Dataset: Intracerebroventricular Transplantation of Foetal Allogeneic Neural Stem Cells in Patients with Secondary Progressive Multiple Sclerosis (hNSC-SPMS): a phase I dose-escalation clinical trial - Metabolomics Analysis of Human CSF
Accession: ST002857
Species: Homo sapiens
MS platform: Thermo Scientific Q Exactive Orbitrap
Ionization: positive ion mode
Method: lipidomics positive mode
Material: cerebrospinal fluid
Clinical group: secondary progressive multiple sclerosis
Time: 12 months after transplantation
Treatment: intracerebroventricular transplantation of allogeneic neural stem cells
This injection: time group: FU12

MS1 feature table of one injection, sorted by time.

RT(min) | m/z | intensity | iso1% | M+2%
3.06 | 367.070 | 7.7e4 | 36 | 30
3.06 | 241.036 | 7.3e4 | - | -
3.06 | 221.087 | 5.3e4 | - | -
3.06 | 303.114 | 4.2e4 | - | -
3.06 | 322.990 | 3.8e4 | - | -
3.06 | 161.014 | 1.6e4 | - | -
3.06 | 187.083 | 1.5e4 | - | -
3.08 | 265.168 | 1.3e5 | - | -
3.08 | 319.055 | 7.1e4 | - | -
3.08 | 261.155 | 5.8e4 | - | -
3.08 | 383.047 | 4.7e4 | - | -
3.08 | 241.123 | 4.5e4 | - | -
3.08 | 202.129 | 3.4e4 | - | -
3.08 | 219.144 | 3.1e4 | - | -
3.08 | 181.015 | 2.8e4 | - | -
3.08 | 198.989 | 2.8e4 | - | -
3.08 | 222.005 | 2.7e4 | - | -
3.08 | 200.023 | 2.5e4 | - | -
3.08 | 163.064 | 2.4e4 | - | -
3.08 | 227.056 | 2.2e4 | - | -
3.10 | 218.107 | 9.6e4 | - | -
3.10 | 260.153 | 6.3e4 | - | -
3.10 | 201.097 | 5.6e4 | - | -
3.10 | 158.049 | 5.5e4 | - | -
3.10 | 200.096 | 4.4e4 | - | -
3.10 | 223.121 | 4.2e4 | - | -
3.10 | 160.017 | 3.0e4 | - | -
3.10 | 361.042 | 2.3e4 | - | -
3.10 | 319.092 | 2.2e4 | - | -
3.10 | 161.041 | 2.1e4 | - | -
3.10 | 358.049 | 1.9e4 | - | -
3.10 | 156.033 | 1.8e4 | - | -
3.10 | 247.140 | 1.7e4 | - | -
3.12 | 263.092 | 3.8e4 | - | -
3.12 | 321.080 | 3.7e4 | - | -
3.12 | 244.061 | 2.8e4 | - | -
3.12 | 522.597 | 2.8e4 | - | -
3.12 | 303.052 | 2.3e4 | - | -
3.12 | 198.080 | 2.3e4 | - | -
3.12 | 348.124 | 2.1e4 | - | -
3.12 | 183.048 | 2.0e4 | - | -
3.12 | 610.184 | 2.0e4 | - | -
3.12 | 277.008 | 1.8e4 | - | -
3.14 | 264.172 | 1.3e5 | 19 | -
3.14 | 346.126 | 1.1e5 | - | -
3.14 | 301.045 | 7.1e4 | - | -
3.14 | 177.080 | 5.9e4 | - | -
3.14 | 260.081 | 4.4e4 | - | -
3.14 | 261.120 | 3.8e4 | - | -
3.14 | 199.076 | 3.8e4 | - | -
3.14 | 176.983 | 3.3e4 | - | -
3.14 | 305.075 | 2.6e4 | - | -
3.14 | 183.011 | 2.5e4 | - | -
3.14 | 317.022 | 2.2e4 | - | -
3.17 | 279.148 | 1.8e5 | - | -
3.17 | 177.044 | 1.6e5 | - | -
3.17 | 204.116 | 6.9e4 | - | -
3.17 | 204.090 | 5.8e4 | - | -
3.17 | 247.114 | 5.3e4 | - | -
3.17 | 185.086 | 5.1e4 | - | -
3.17 | 184.057 | 4.3e4 | - | -
3.17 | 346.101 | 2.7e4 | - | -
3.17 | 240.986 | 2.6e4 | - | -
3.17 | 579.535 | 2.6e4 | - | -
3.17 | 377.080 | 2.5e4 | - | -
3.17 | 343.073 | 2.2e4 | - | -
3.17 | 260.092 | 1.7e4 | - | -
3.19 | 721.507 | 2.3e5 | 52 | -
3.19 | 219.030 | 1.2e5 | - | -
3.19 | 750.558 | 1.0e5 | 49 | -
3.19 | 680.480 | 6.2e4 | - | -
3.19 | 764.574 | 4.1e4 | - | -
3.19 | 228.083 | 2.7e4 | - | -
3.19 | 200.034 | 2.6e4 | - | -
3.19 | 242.124 | 2.4e4 | - | -
3.19 | 568.566 | 2.1e4 | - | -
3.21 | 199.001 | 1.2e5 | - | -
3.21 | 512.504 | 7.4e4 | - | -
3.21 | 141.983 | 2.7e4 | - | -
3.21 | 205.067 | 2.2e4 | - | -
3.21 | 175.985 | 1.7e4 | - | -
3.23 | 550.629 | 1.1e5 | 46 | -
3.23 | 175.064 | 7.2e4 | - | -
3.23 | 237.137 | 6.6e4 | - | -
3.23 | 279.112 | 3.4e4 | - | -
3.23 | 285.066 | 3.0e4 | - | -
3.23 | 222.092 | 2.9e4 | - | -
3.23 | 258.138 | 2.5e4 | - | -
3.23 | 187.056 | 2.2e4 | - | -
3.23 | 266.171 | 2.0e4 | - | -
3.25 | 218.070 | 1.1e5 | - | -
3.25 | 237.101 | 5.8e4 | - | -
3.25 | 348.099 | 2.3e4 | - | -
3.25 | 280.151 | 2.3e4 | - | -
3.25 | 217.075 | 2.2e4 | - | -
3.25 | 337.058 | 2.1e4 | - | -
3.25 | 161.096 | 1.9e4 | - | -
3.25 | 361.077 | 1.9e4 | - | -
3.25 | 220.070 | 1.7e4 | - | -
3.27 | 235.122 | 6.3e4 | - | -
3.27 | 551.503 | 3.5e4 | - | -
3.27 | 266.145 | 2.8e4 | - | -
3.27 | 237.065 | 2.0e4 | - | -
3.27 | 279.232 | 1.6e4 | - | -
3.27 | 671.245 | 1.5e4 | - | -
3.30 | 139.988 | 5.5e4 | - | -
3.30 | 159.019 | 4.2e4 | - | -
3.30 | 219.127 | 3.4e4 | - | -
3.30 | 217.111 | 3.2e4 | - | -
3.30 | 178.050 | 2.4e4 | - | -
3.30 | 347.096 | 2.2e4 | - | -
3.30 | 180.045 | 2.0e4 | - | -
3.32 | 203.088 | 1.7e5 | - | -
3.32 | 540.535 | 9.6e4 | - | -
3.32 | 345.100 | 7.3e4 | - | -
3.32 | 218.032 | 5.5e4 | - | -
3.32 | 219.065 | 4.9e4 | - | -
3.32 | 216.091 | 4.5e4 | - | -
3.32 | 279.184 | 3.7e4 | - | -
3.32 | 277.169 | 3.6e4 | - | -
3.32 | 219.054 | 3.4e4 | - | -
3.32 | 265.143 | 2.6e4 | - | -
3.32 | 344.104 | 2.0e4 | - | -
3.34 | 263.145 | 1.1e5 | - | -
3.34 | 239.126 | 4.4e4 | - | -
3.34 | 160.046 | 3.6e4 | - | -
3.34 | 203.063 | 3.2e4 | - | -
3.34 | 201.108 | 2.6e4 | - | -
3.34 | 220.028 | 2.1e4 | - | -
3.34 | 217.042 | 2.0e4 | - | -
3.36 | 579.535 | 7.5e4 | - | -
3.36 | 614.572 | 5.8e4 | - | -
3.36 | 1171.342 | 4.6e4 | - | -
3.36 | 221.135 | 2.4e4 | - | -
3.36 | 184.133 | 2.0e4 | - | -
3.38 | 568.566 | 4.9e4 | - | -
3.38 | 363.157 | 4.4e4 | - | -
3.38 | 601.487 | 3.3e4 | - | -
3.38 | 597.011 | 3.0e4 | - | -
3.38 | 457.154 | 1.8e4 | - | -
3.38 | 679.014 | 1.8e4 | - | -
3.40 | 656.582 | 4.5e4 | - | -
3.40 | 1245.361 | 4.0e4 | - | -
3.40 | 279.123 | 2.3e4 | - | -
3.43 | 642.603 | 5.6e4 | - | -
3.43 | 607.566 | 5.1e4 | - | -
3.43 | 981.279 | 4.6e4 | - | -
3.43 | 980.278 | 4.5e4 | - | -
3.43 | 341.305 | 3.7e4 | - | -
3.43 | 424.217 | 2.8e4 | - | -
3.43 | 751.562 | 2.7e4 | - | -
3.43 | 259.097 | 2.4e4 | - | -
3.43 | 144.102 | 1.8e4 | - | -
3.45 | 1054.297 | 8.8e4 | 102 | 99
3.45 | 647.459 | 7.7e4 | - | -
3.45 | 1097.323 | 4.4e4 | - | -
3.45 | 471.214 | 4.2e4 | - | -
3.45 | 738.591 | 2.9e4 | - | -
3.45 | 255.103 | 2.3e4 | - | -
3.45 | 266.120 | 2.0e4 | - | -
3.45 | 156.102 | 1.9e4 | - | -
3.47 | 205.086 | 3.9e4 | - | -
3.47 | 203.034 | 2.5e4 | - | -
3.47 | 764.573 | 2.3e4 | - | -
3.47 | 271.227 | 1.9e4 | - | -
3.49 | 1128.316 | 9.1e4 | 101 | 101
3.49 | 515.008 | 5.9e4 | - | -
3.49 | 239.076 | 4.5e4 | - | -
3.49 | 612.985 | 3.4e4 | - | -
3.49 | 176.023 | 2.2e4 | - | -
3.51 | 660.614 | 1.1e5 | 59 | -
3.51 | 1203.335 | 1.0e5 | 86 | 71
3.51 | 1202.335 | 6.9e4 | - | -
3.51 | 685.635 | 2.6e4 | - | -
3.51 | 665.569 | 1.9e4 | - | -
3.53 | 423.214 | 1.0e5 | - | -
3.53 | 727.681 | 6.4e4 | 60 | -
3.53 | 1276.353 | 5.4e4 | 115 | -
3.53 | 457.136 | 2.4e4 | - | -
3.53 | 493.101 | 2.0e4 | - | -
3.56 | 674.629 | 4.8e4 | 48 | -
3.56 | 740.676 | 3.1e4 | - | -
3.56 | 156.042 | 2.5e4 | - | -
3.56 | 694.987 | 2.3e4 | - | -
3.56 | 381.298 | 2.0e4 | - | -
3.56 | 613.164 | 1.8e4 | - | -
3.56 | 447.100 | 1.7e4 | - | -
3.58 | 382.171 | 4.5e4 | - | -
3.58 | 1352.373 | 4.3e4 | - | -
3.58 | 657.604 | 1.8e4 | - | -
3.60 | 300.946 | 7.3e4 | - | -
3.60 | 768.707 | 6.7e4 | - | -
3.60 | 699.650 | 2.3e4 | - | -
3.60 | 486.113 | 2.0e4 | - | -
3.60 | 610.184 | 1.6e4 | - | -
3.62 | 489.225 | 1.0e5 | - | -
3.62 | 483.272 | 8.1e4 | - | -
3.62 | 804.710 | 5.8e4 | 62 | 48
3.62 | 782.723 | 5.8e4 | - | -
3.62 | 964.739 | 3.2e4 | - | -
3.62 | 316.920 | 2.6e4 | - | -
3.64 | 769.674 | 1.3e5 | 58 | 27
3.64 | 796.738 | 9.5e4 | 64 | -
3.64 | 453.225 | 2.6e4 | - | -
3.66 | 810.754 | 6.6e4 | 58 | -
3.66 | 822.754 | 3.6e4 | - | -
3.66 | 261.148 | 2.5e4 | - | -
3.66 | 523.096 | 1.5e4 | - | -
3.66 | 372.319 | 1.5e4 | - | -
3.69 | 441.225 | 1.9e5 | 29 | -
3.69 | 824.769 | 9.8e4 | 60 | -
3.69 | 850.785 | 4.2e4 | - | -
3.69 | 490.228 | 3.8e4 | - | -
3.69 | 366.976 | 3.7e4 | - | -
3.69 | 876.800 | 3.7e4 | - | -
3.69 | 559.494 | 2.7e4 | - | -
3.69 | 136.940 | 2.6e4 | - | -
3.69 | 547.225 | 2.4e4 | - | -
3.69 | 351.001 | 2.3e4 | - | -
3.69 | 710.961 | 2.0e4 | - | -
3.69 | 424.363 | 1.7e4 | - | -
3.69 | 452.395 | 1.5e4 | - | -
3.71 | 381.167 | 1.8e5 | - | -
3.71 | 284.972 | 1.8e5 | - | -
3.71 | 400.181 | 8.7e4 | - | -
3.71 | 448.978 | 8.0e4 | - | -
3.71 | 530.982 | 7.3e4 | - | -
3.71 | 546.956 | 6.6e4 | - | -
3.71 | 433.005 | 5.8e4 | - | -
3.71 | 202.969 | 5.7e4 | - | -
3.71 | 464.953 | 5.7e4 | - | -
3.71 | 852.801 | 4.0e4 | - | -
3.71 | 902.816 | 3.9e4 | 70 | -
3.71 | 838.785 | 3.6e4 | - | -
3.71 | 628.958 | 3.0e4 | - | -
3.71 | 480.926 | 2.5e4 | - | -
3.71 | 382.949 | 2.3e4 | - | -
3.71 | 311.314 | 2.1e4 | - | -
3.71 | 387.180 | 2.0e4 | - | -
3.71 | 644.932 | 1.8e4 | - | -
3.71 | 679.014 | 1.7e4 | - | -
3.71 | 245.186 | 1.6e4 | - | -
3.71 | 575.105 | 1.5e4 | - | -
3.71 | 423.178 | 1.5e4 | - | -
3.73 | 198.205 | 1.1e5 | - | -
3.73 | 968.769 | 4.7e4 | 77 | -
3.73 | 450.249 | 2.4e4 | - | -
3.73 | 230.175 | 1.5e4 | - | -
3.73 | 218.175 | 1.4e4 | - | -
3.75 | 490.316 | 3.4e4 | - | -
3.75 | 880.832 | 3.1e4 | - | -
3.75 | 642.210 | 1.7e4 | - | -
3.75 | 154.097 | 1.6e4 | - | -
3.75 | 367.376 | 1.6e4 | - | -
3.75 | 433.331 | 1.5e4 | - | -
3.77 | 937.861 | 8.7e4 | 80 | 40
3.77 | 562.929 | 3.4e4 | - | -
3.77 | 227.083 | 2.4e4 | - | -
3.77 | 419.207 | 1.7e4 | - | -
3.80 | 972.899 | 7.1e4 | 67 | -
3.80 | 173.096 | 4.4e4 | - | -
3.80 | 416.215 | 2.5e4 | - | -
3.82 | 342.178 | 2.0e4 | - | -
3.82 | 135.084 | 1.4e4 | - | -
3.82 | 323.164 | 1.3e4 | - | -
3.82 | 155.118 | 1.1e4 | - | -
3.84 | 285.298 | 1.4e5 | - | -
3.84 | 461.290 | 1.2e5 | - | -
3.84 | 574.316 | 6.9e4 | - | -
3.84 | 720.410 | 3.7e4 | 53 | -
3.84 | 661.358 | 2.5e4 | - | -
3.84 | 531.272 | 2.5e4 | - | -
3.84 | 473.290 | 2.3e4 | - | -
3.84 | 1116.995 | 2.1e4 | 90 | -
3.84 | 449.149 | 1.5e4 | - | -
3.84 | 594.158 | 1.3e4 | - | -
3.84 | 634.452 | 1.2e4 | - | -
3.86 | 192.110 | 5.9e4 | - | -
3.86 | 312.326 | 2.6e4 | - | -
3.86 | 344.352 | 2.1e4 | - | -
3.86 | 297.290 | 1.6e4 | - | -
3.86 | 160.133 | 1.5e4 | - | -
3.86 | 343.295 | 1.2e4 | - | -
3.86 | 154.123 | 1.2e4 | - | -
3.86 | 406.138 | 1.1e4 | - | -
3.88 | 169.170 | 2.4e5 | - | -
3.88 | 130.159 | 1.3e5 | - | -
3.88 | 448.269 | 9.3e4 | - | -
3.88 | 438.276 | 4.4e4 | - | -
3.88 | 218.943 | 3.6e4 | - | -
3.88 | 174.149 | 2.2e4 | - | -
3.88 | 258.270 | 1.8e4 | - | -
3.88 | 432.237 | 1.5e4 | - | -
3.90 | 734.389 | 1.9e4 | - | -
3.90 | 457.199 | 1.7e4 | - | -
3.93 | 316.321 | 3.8e4 | - | -
3.93 | 169.035 | 1.4e4 | - | -
3.93 | 394.293 | 9.6e3 | - | -
3.95 | 401.232 | 2.9e4 | - | -
3.95 | 383.222 | 2.3e4 | - | -
3.95 | 528.322 | 1.6e4 | - | -
3.95 | 189.091 | 1.4e4 | - | -
3.95 | 470.254 | 1.3e4 | - | -
3.95 | 379.202 | 1.1e4 | - | -
3.97 | 436.233 | 1.4e5 | - | -
3.97 | 135.080 | 1.2e5 | - | -
3.97 | 493.259 | 2.6e4 | - | -
3.97 | 432.247 | 2.5e4 | - | -
3.97 | 202.180 | 2.1e4 | - | -
3.97 | 523.188 | 1.6e4 | - | -
3.97 | 144.138 | 1.6e4 | - | -
3.97 | 167.118 | 1.3e4 | - | -
3.97 | 329.175 | 1.3e4 | - | -
3.97 | 1286.187 | 1.3e4 | - | -
3.97 | 169.134 | 1.2e4 | - | -
3.99 | 478.281 | 5.6e4 | - | -
3.99 | 467.243 | 2.5e4 | - | -
3.99 | 468.265 | 2.4e4 | - | -
4.03 | 735.393 | 1.3e4 | - | -
4.03 | 716.378 | 1.1e4 | - | -
4.06 | 414.185 | 1.6e4 | - | -
4.08 | 205.004 | 4.2e4 | - | -
4.08 | 413.232 | 3.6e4 | - | -
4.08 | 421.250 | 1.5e4 | - | -
4.08 | 357.140 | 1.4e4 | - | -
4.08 | 703.405 | 1.1e4 | - | -
4.10 | 248.035 | 2.5e4 | - | -
4.10 | 419.128 | 1.5e4 | - | -
4.12 | 431.243 | 1.1e5 | - | -
4.12 | 394.180 | 5.2e4 | - | -
4.12 | 449.273 | 3.0e4 | - | -
4.12 | 261.130 | 1.8e4 | - | -
4.12 | 136.084 | 1.3e4 | - | -
4.12 | 300.079 | 1.3e4 | - | -
4.14 | 420.246 | 8.8e4 | - | -
4.14 | 412.188 | 4.9e4 | - | -
4.14 | 702.399 | 3.2e4 | - | -
4.14 | 794.446 | 1.5e4 | - | -
4.14 | 454.236 | 1.5e4 | - | -
4.16 | 526.282 | 2.6e4 | - | -
4.19 | 156.102 | 1.5e4 | - | -
4.21 | 201.072 | 2.5e4 | - | -
4.23 | 438.141 | 2.6e4 | - | -
4.23 | 519.236 | 1.6e4 | - | -
4.23 | 679.367 | 1.5e4 | - | -
4.25 | 341.175 | 7.1e4 | - | -
4.25 | 442.178 | 1.3e4 | - | -
4.27 | 211.194 | 2.4e4 | - | -
4.27 | 452.395 | 1.6e4 | - | -
4.27 | 244.114 | 1.4e4 | - | -
4.27 | 471.138 | 1.4e4 | - | -
4.29 | 436.145 | 5.8e4 | - | -
4.29 | 762.457 | 1.8e4 | - | -
4.29 | 526.191 | 1.8e4 | - | -
4.29 | 195.054 | 1.4e4 | - | -
4.32 | 441.176 | 3.8e4 | - | -
4.32 | 284.186 | 2.0e4 | - | -
4.32 | 238.080 | 1.5e4 | - | -
4.32 | 183.113 | 1.4e4 | - | -
4.34 | 220.103 | 6.2e4 | - | -
4.34 | 502.235 | 3.0e4 | - | -
4.34 | 351.001 | 1.9e4 | - | -
4.34 | 430.244 | 1.9e4 | - | -
4.34 | 475.092 | 1.6e4 | - | -
4.36 | 210.120 | 1.9e5 | - | -
4.36 | 161.096 | 3.2e4 | - | -
4.36 | 297.242 | 1.9e4 | - | -
4.36 | 401.196 | 1.5e4 | - | -
4.36 | 260.057 | 1.5e4 | - | -
4.38 | 417.132 | 3.7e4 | - | -
4.38 | 496.421 | 2.0e4 | - | -
4.38 | 244.191 | 2.0e4 | - | -
4.38 | 457.199 | 1.9e4 | - | -
4.38 | 241.098 | 1.8e4 | - | -
4.38 | 300.167 | 1.3e4 | - | -
4.40 | 204.116 | 3.4e4 | - | -
4.40 | 643.346 | 3.3e4 | - | -
4.40 | 397.142 | 2.4e4 | - | -
4.40 | 468.390 | 2.1e4 | - | -
4.40 | 185.129 | 1.6e4 | - | -
4.40 | 282.122 | 1.5e4 | - | -
4.40 | 157.097 | 1.5e4 | - | -
4.40 | 540.447 | 1.4e4 | - | -
4.43 | 430.259 | 3.6e4 | - | -
4.43 | 415.152 | 2.7e4 | - | -
4.43 | 575.320 | 2.5e4 | - | -
4.43 | 504.208 | 2.2e4 | - | -
4.43 | 512.416 | 2.0e4 | - | -
4.43 | 453.116 | 1.8e4 | - | -
4.43 | 379.075 | 1.7e4 | - | -
4.43 | 231.068 | 1.7e4 | - | -
4.43 | 768.411 | 1.7e4 | - | -
4.43 | 556.442 | 1.5e4 | - | -
4.43 | 343.295 | 1.5e4 | - | -
4.45 | 485.273 | 2.4e5 | - | -
4.45 | 526.316 | 2.0e5 | - | -
4.45 | 477.189 | 7.4e4 | 39 | -
4.45 | 419.128 | 2.3e4 | - | -
4.45 | 421.250 | 1.7e4 | - | -
4.45 | 495.098 | 1.6e4 | - | -
